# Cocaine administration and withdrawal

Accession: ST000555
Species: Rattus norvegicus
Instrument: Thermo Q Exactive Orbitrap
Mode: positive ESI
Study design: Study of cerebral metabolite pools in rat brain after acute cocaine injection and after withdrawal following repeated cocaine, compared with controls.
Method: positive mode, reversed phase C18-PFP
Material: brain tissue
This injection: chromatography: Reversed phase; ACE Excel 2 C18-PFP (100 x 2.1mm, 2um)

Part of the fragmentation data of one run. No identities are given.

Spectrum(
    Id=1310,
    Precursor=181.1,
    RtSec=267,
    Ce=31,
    peaks={134.1: 100, 133.2: 67, 135.1: 24, 149.0: 20, 163.2: 6, 132.3: 5, 162.0: 5, 160.9: 3, 138.2: 2, 152.1: 2}
)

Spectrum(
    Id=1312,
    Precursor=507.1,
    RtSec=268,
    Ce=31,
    peaks={339.6: 100, 350.6: 96, 493.6: 90, 498.0: 81, 361.4: 77, 300.2: 72, 487.3: 70, 285.5: 67, 295.4: 64, 221.1: 62}
)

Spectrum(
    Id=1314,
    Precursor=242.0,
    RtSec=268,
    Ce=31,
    peaks={225.1: 100}
)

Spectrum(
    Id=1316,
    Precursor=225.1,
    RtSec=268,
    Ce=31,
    peaks={133.1: 100, 207.1: 52, 161.1: 42, 174.1: 20, 134.2: 10, 165.1: 9, 119.1: 6, 208.1: 6, 189.2: 6, 162.2: 5}
)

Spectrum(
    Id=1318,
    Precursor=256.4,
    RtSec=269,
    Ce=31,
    peaks={239.1: 100, 238.1: 89, 237.2: 83, 227.1: 78, 211.1: 62, 228.2: 57, 224.0: 53, 210.1: 48, 213.0: 47, 199.1: 47}
)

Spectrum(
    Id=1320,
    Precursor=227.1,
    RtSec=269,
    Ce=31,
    peaks={134.1: 100, 133.2: 88, 208.1: 70, 209.1: 55, 162.2: 48, 161.1: 32, 175.1: 26, 174.2: 13, 166.1: 11, 190.1: 8}
)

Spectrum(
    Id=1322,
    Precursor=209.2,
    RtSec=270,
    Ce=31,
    peaks={134.1: 100, 135.1: 24, 133.2: 16}
)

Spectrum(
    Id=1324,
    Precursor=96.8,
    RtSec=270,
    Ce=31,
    peaks={55.2: 100, 69.1: 33, 79.3: 32, 68.2: 16}
)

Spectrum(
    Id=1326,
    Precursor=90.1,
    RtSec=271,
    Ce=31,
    peaks={72.0: 100, 61.9: 70, 60.9: 16, 73.2: 5, 57.1: 5, 59.4: 2, 52.6: 2, 90.1: 2}
)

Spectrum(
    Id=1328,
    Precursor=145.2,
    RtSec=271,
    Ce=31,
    peaks={85.1: 100, 127.1: 54, 86.1: 7, 99.1: 5, 103.2: 4, 101.1: 2, 98.2: 1, 128.0: 1, 88.1: 1}
)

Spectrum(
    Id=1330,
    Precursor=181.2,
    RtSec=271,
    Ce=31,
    peaks={134.1: 100, 133.2: 56, 149.0: 26, 135.1: 25, 132.3: 4, 163.1: 4, 162.1: 4, 161.1: 2, 138.2: 2, 136.1: 2}
)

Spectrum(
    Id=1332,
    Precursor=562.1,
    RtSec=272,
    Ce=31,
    peaks={300.2: 100, 339.8: 94, 221.2: 86, 349.9: 82, 314.8: 81, 251.6: 79, 335.2: 77, 398.8: 75, 343.9: 74, 350.7: 73}
)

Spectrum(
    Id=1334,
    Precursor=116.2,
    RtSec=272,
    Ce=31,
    peaks={70.1: 100, 84.1: 6, 88.2: 2, 116.2: 1, 98.1: 1}
)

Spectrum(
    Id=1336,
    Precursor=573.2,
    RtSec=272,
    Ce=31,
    peaks={221.2: 100, 335.2: 91, 339.7: 77, 305.8: 73, 542.5: 68, 320.5: 67, 344.0: 66, 251.6: 66, 285.5: 64, 553.5: 60}
)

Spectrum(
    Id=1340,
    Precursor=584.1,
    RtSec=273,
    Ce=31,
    peaks={388.0: 100, 221.1: 87, 361.5: 83, 320.5: 79, 300.2: 78, 344.2: 78, 273.6: 75, 335.1: 75, 295.6: 65, 291.2: 64}
)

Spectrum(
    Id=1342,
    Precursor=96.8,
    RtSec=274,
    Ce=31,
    peaks={55.2: 100, 69.2: 93, 79.1: 70, 68.6: 28, 56.3: 4}
)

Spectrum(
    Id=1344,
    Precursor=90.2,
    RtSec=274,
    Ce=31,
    peaks={72.1: 100, 62.0: 67, 61.4: 31, 90.2: 3, 73.1: 3, 58.3: 3, 59.9: 3, 70.9: 1}
)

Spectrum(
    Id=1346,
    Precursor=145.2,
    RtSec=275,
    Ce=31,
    peaks={85.1: 100, 127.1: 53, 86.2: 6, 103.2: 5, 99.1: 4, 101.1: 1, 98.3: 1}
)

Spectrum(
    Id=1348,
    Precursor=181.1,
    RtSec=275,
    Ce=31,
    peaks={134.1: 100, 133.2: 63, 149.0: 29, 135.1: 22, 163.0: 5, 162.1: 5, 132.1: 3, 136.1: 2, 161.0: 2, 152.1: 2}
)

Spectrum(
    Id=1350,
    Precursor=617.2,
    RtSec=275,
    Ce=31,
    peaks={285.2: 100, 335.2: 97, 590.8: 93, 339.8: 93, 273.7: 90, 229.6: 87, 317.7: 87, 243.1: 86, 601.6: 83, 300.2: 82}
)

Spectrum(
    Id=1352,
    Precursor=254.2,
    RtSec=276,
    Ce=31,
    peaks={237.1: 100, 235.2: 2, 219.1: 1, 225.2: 1}
)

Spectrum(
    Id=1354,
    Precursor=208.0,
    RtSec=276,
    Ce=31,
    peaks={189.1: 100, 179.1: 61, 190.2: 61, 175.0: 56, 191.1: 56, 176.0: 36, 181.1: 33, 153.1: 29, 161.1: 29, 133.1: 29}
)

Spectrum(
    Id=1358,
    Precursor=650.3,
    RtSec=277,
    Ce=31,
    peaks={221.1: 100, 314.8: 86, 300.3: 79, 295.6: 77, 634.7: 76, 265.1: 72, 329.5: 70, 335.5: 68, 271.0: 65, 273.4: 61}
)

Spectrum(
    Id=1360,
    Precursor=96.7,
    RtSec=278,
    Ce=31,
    peaks={55.2: 100, 69.3: 62, 79.2: 56, 67.3: 14, 68.2: 12, 81.2: 4}
)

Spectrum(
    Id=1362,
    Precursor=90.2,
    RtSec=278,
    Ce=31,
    peaks={72.1: 100, 62.0: 48, 61.4: 46, 60.2: 6, 73.0: 5, 58.1: 2}
)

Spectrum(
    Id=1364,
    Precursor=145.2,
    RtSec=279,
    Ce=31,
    peaks={85.1: 100, 127.1: 54, 86.2: 7, 103.1: 4, 99.1: 4, 101.0: 2, 98.2: 1}
)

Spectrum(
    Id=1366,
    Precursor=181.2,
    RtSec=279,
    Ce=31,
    peaks={134.1: 100, 133.1: 65, 135.1: 24, 149.0: 20, 163.1: 6, 162.1: 4, 132.1: 3, 161.1: 2, 136.2: 2, 152.1: 2}
)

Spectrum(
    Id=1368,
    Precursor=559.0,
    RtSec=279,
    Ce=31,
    peaks={372.7: 100, 344.0: 79, 317.7: 76, 339.6: 76, 354.7: 66, 295.7: 61, 350.3: 61, 361.6: 60, 389.9: 60, 285.4: 58}
)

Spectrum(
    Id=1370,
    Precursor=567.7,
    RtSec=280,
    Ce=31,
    peaks={372.3: 100, 328.6: 89, 361.7: 81, 339.6: 79, 350.5: 75, 343.9: 69, 306.4: 68, 372.9: 60, 354.7: 59, 387.9: 52}
)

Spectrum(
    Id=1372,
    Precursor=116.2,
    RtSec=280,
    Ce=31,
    peaks={70.1: 100, 84.1: 6, 116.1: 2, 88.1: 1}
)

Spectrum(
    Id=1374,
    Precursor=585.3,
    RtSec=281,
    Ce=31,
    peaks={372.3: 100, 350.6: 95, 317.8: 80, 361.8: 72, 344.0: 72, 328.7: 70, 354.9: 66, 388.0: 66, 329.4: 60, 394.6: 59}
)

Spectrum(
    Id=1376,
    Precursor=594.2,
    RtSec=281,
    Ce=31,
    peaks={328.6: 100, 372.5: 96, 350.7: 64, 344.1: 57, 354.9: 55, 317.6: 53, 285.6: 51, 221.2: 49, 398.8: 49, 388.1: 48}
)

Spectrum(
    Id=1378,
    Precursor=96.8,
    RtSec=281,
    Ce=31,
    peaks={55.1: 100, 69.1: 92, 79.1: 31, 53.3: 19}
)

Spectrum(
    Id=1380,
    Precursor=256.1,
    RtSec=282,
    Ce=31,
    peaks={239.1: 100}
)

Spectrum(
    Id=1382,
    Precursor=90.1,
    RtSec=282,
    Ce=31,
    peaks={72.1: 100, 62.0: 55, 61.3: 15, 60.5: 8, 90.2: 3, 73.2: 3, 59.4: 2}
)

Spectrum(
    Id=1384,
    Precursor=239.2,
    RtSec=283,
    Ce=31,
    peaks={147.1: 100, 175.2: 96, 133.1: 24, 221.1: 22, 176.1: 18, 148.2: 15, 188.1: 5, 222.1: 4, 134.2: 4, 179.1: 3}
)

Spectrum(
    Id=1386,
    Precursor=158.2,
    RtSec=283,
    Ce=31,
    peaks={102.1: 100, 103.1: 6, 116.1: 6, 57.2: 4, 158.2: 3}
)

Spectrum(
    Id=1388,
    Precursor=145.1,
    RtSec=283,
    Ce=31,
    peaks={85.1: 100, 127.1: 61, 86.1: 7, 99.1: 6, 103.2: 5, 101.0: 2, 126.0: 2, 98.1: 2}
)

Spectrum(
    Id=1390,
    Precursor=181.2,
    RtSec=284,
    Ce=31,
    peaks={134.1: 100, 133.2: 65, 135.2: 27, 149.0: 23, 163.1: 6, 162.0: 5, 132.1: 4, 160.9: 2, 136.2: 2, 138.2: 2}
)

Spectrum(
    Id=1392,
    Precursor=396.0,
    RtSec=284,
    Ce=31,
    peaks={153.0: 100, 350.0: 82, 377.1: 50, 264.9: 44, 212.1: 32, 363.1: 29, 351.1: 24, 378.2: 24, 166.1: 18, 379.2: 17}
)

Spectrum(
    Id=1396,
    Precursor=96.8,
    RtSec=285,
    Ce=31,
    peaks={69.2: 100, 55.2: 75, 79.1: 30, 69.8: 5, 78.1: 5}
)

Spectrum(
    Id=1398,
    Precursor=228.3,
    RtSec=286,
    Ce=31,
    peaks={193.1: 100, 211.2: 71, 175.2: 57, 210.2: 44, 209.2: 23, 212.1: 5, 109.2: 4, 151.2: 4, 95.1: 4, 97.2: 3}
)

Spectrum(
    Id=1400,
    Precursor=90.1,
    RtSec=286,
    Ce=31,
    peaks={72.0: 100, 61.9: 81, 73.2: 7, 60.4: 4, 90.1: 4, 58.0: 1, 62.5: 1, 59.6: 1}
)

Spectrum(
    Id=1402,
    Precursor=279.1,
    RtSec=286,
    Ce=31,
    peaks={201.0: 100, 202.1: 11, 279.1: 8, 219.2: 4, 221.2: 2, 204.9: 1, 261.2: 1}
)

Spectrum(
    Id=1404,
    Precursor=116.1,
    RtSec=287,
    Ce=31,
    peaks={70.1: 100, 84.2: 6, 116.1: 2, 98.1: 1, 88.1: 1, 97.1: 1}
)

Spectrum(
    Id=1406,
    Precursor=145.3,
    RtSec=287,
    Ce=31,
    peaks={85.1: 100, 127.1: 54, 86.2: 7, 103.2: 5, 99.1: 4, 101.1: 1}
)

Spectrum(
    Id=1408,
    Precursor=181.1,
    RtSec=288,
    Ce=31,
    peaks={134.2: 100, 133.1: 65, 135.1: 23, 149.0: 18, 163.0: 5, 162.0: 4, 132.1: 4, 160.9: 2, 152.1: 2, 164.2: 1}
)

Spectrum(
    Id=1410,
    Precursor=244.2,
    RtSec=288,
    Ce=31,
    peaks={226.2: 100, 227.1: 3, 197.9: 2, 199.1: 1}
)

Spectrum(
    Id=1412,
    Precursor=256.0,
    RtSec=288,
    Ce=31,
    peaks={239.0: 100, 127.1: 23, 183.0: 13, 223.0: 12, 237.1: 10, 209.1: 4, 221.2: 4, 182.4: 3, 227.0: 3, 210.2: 3}
)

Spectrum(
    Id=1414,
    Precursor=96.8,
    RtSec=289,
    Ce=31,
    peaks={69.0: 100, 55.2: 48, 79.1: 29, 97.1: 12, 70.3: 8, 67.1: 4}
)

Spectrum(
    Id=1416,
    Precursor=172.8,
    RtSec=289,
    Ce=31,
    peaks={141.0: 100, 155.1: 2, 158.8: 1}
)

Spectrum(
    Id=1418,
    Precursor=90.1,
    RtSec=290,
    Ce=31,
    peaks={72.1: 100, 62.1: 63, 61.5: 36, 60.8: 8, 73.2: 5, 58.1: 4, 90.1: 3}
)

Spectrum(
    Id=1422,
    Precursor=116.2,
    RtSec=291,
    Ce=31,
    peaks={70.1: 100, 84.1: 6, 88.1: 2, 116.2: 1}
)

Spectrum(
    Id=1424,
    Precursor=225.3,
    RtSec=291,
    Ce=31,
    peaks={100.1: 100, 143.2: 7, 101.2: 4, 83.2: 3, 207.2: 2, 133.1: 1}
)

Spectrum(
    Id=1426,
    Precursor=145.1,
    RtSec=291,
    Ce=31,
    peaks={85.1: 100, 127.0: 57, 86.2: 6, 99.1: 5, 103.2: 5, 101.0: 2, 98.2: 1}
)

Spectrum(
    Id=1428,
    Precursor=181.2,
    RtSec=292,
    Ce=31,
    peaks={134.1: 100, 133.2: 62, 135.1: 22, 149.0: 15, 163.1: 5, 132.3: 5, 162.0: 4, 160.9: 2, 152.1: 2, 136.2: 2}
)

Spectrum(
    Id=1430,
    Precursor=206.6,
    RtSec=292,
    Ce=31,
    peaks={161.1: 100, 174.0: 65, 188.1: 27, 189.1: 24, 150.2: 14, 162.1: 11, 175.1: 8, 179.1: 8, 72.1: 8, 191.7: 7}
)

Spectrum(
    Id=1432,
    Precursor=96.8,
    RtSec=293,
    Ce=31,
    peaks={69.2: 100, 55.2: 73, 79.1: 39, 54.6: 17, 68.4: 4}
)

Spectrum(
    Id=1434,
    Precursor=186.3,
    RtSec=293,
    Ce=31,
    peaks={110.1: 100, 167.1: 66, 71.2: 59, 57.1: 45, 168.2: 41, 169.1: 37, 85.2: 35, 154.1: 20, 157.1: 16, 139.1: 12}
)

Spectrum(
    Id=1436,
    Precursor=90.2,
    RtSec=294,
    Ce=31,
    peaks={72.1: 100, 62.0: 66, 61.2: 12, 73.2: 5, 60.2: 5, 58.1: 2, 90.2: 2}
)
